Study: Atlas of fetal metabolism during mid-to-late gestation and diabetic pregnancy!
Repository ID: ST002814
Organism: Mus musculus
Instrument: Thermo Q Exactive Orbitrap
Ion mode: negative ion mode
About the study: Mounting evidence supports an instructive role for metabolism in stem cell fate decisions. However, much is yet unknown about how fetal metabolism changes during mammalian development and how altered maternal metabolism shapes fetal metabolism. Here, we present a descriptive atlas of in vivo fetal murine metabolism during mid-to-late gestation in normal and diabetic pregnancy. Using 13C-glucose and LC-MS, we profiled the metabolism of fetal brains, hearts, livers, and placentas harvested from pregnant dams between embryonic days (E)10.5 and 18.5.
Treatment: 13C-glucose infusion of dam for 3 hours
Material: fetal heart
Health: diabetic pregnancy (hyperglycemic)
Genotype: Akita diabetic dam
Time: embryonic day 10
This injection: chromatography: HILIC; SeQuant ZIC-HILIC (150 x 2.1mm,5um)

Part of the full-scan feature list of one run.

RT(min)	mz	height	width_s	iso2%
1.44	697.2897	2.2e7	20	10
1.44	885.5474	1.5e6	17	-
1.44	681.2948	1.5e6	17	-
1.44	283.2151	1.2e6	33	-
1.44	77.4779	1.0e6	17	-
1.44	883.5317	7.9e5	26	-
1.44	564.3425	5.9e5	22	-
1.44	866.5529	5.0e5	22	-
1.44	311.1417	4.0e5	14	-
1.44	77.5894	3.5e5	14	-
1.49	485.2812	5.9e7	20	5
1.49	547.2815	1.4e7	17	6
1.49	653.2999	4.2e6	20	10
1.49	421.2255	1.2e6	19	-
1.49	255.1745	1.0e6	14	-
1.49	283.3272	7.5e5	25	-
1.49	842.5527	7.4e5	22	-
1.49	335.1519	7.2e5	17	-
1.49	818.5534	7.2e5	31	-
1.49	280.1976	7.1e5	16	-
1.49	639.1519	6.5e5	25	-
1.49	337.3107	5.8e5	17	-
1.49	307.1940	5.8e5	19	-
1.49	387.1834	4.8e5	25	-
1.49	844.5665	4.4e5	22	-
1.49	623.1565	4.1e5	19	-
1.49	77.4767	3.6e5	20	-
1.49	868.5676	3.5e5	11	-
1.49	473.2808	3.1e5	28	-
1.53	283.2636	3.8e8	25	2
1.53	311.1680	3.7e7	22	4
1.53	325.1835	3.2e7	22	5
1.53	281.2483	2.4e7	22	11
1.53	339.1990	2.0e7	22	4
1.53	297.1523	1.3e7	16	5
1.53	357.3003	1.0e7	28	4
1.53	265.1475	5.9e6	16	-
1.53	384.3111	4.8e6	25	-
1.53	483.2739	4.1e6	22	-
1.53	335.1856	2.8e6	25	15
1.53	298.2380	2.4e6	19	-
1.53	613.5400	2.4e6	16	-
1.53	255.2433	2.3e6	25	-
1.53	313.0780	2.0e6	19	13
1.53	326.2692	1.8e6	19	-
1.53	293.1785	1.8e6	22	-
1.53	510.2843	1.2e6	22	-
1.53	275.1679	1.1e6	14	-
1.53	309.1738	9.9e5	17	-
1.53	641.5713	9.6e5	14	-
1.53	255.2102	9.2e5	22	-
1.53	309.1528	9.1e5	14	-
1.53	70.8159	8.8e5	25	-
1.53	527.2633	8.1e5	22	-
1.53	303.1991	7.5e5	19	-
1.53	187.0964	7.2e5	38	-
1.53	337.2048	6.9e5	17	-
1.53	323.1681	6.0e5	22	-
1.53	223.0275	6.0e5	22	-
1.53	381.2307	6.0e5	19	-
1.53	183.0102	5.5e5	19	-
1.53	255.1985	5.1e5	30	-
1.53	241.0560	5.0e5	19	-
1.53	583.3589	4.9e5	19	-
1.53	309.2789	4.9e5	25	-
1.53	240.0583	4.6e5	30	-
1.53	327.1630	4.0e5	16	-
1.53	431.3366	4.0e5	25	-
1.53	279.1627	3.7e5	25	-
1.53	249.1492	3.6e5	25	-
1.53	351.2199	3.1e5	14	-
1.57	255.2324	7.0e8	22	1
1.57	227.2009	3.4e8	16	1
1.57	447.1332	2.1e7	22	-
1.57	241.2166	7.7e6	19	-
1.57	297.2429	6.8e6	19	6
1.57	269.2482	6.7e6	22	-
1.57	329.2689	6.0e6	25	-
1.57	269.2118	5.1e6	16	-
1.57	253.2169	4.8e6	19	80
1.57	239.0590	3.6e6	22	-
1.57	449.1499	2.9e6	22	-
1.57	279.2327	2.7e6	19	-
1.57	299.2586	2.7e6	22	-
1.57	585.5085	2.5e6	14	-
1.57	280.2089	2.4e6	22	-
1.57	401.2899	2.1e6	28	-
1.57	283.3144	2.1e6	25	-
1.57	371.2794	2.0e6	22	-
1.57	280.2970	1.4e6	8	-
1.57	536.5035	1.3e6	19	-
1.57	283.2281	1.3e6	16	-
1.57	303.2325	1.3e6	16	-
1.57	267.2323	1.2e6	19	-
1.57	373.2952	1.2e6	25	-
1.57	280.2296	1.1e6	25	-
1.57	557.4768	9.9e5	14	-
1.57	511.4716	9.8e5	11	-
1.57	336.3267	9.4e5	28	-
1.57	280.2381	9.3e5	25	-
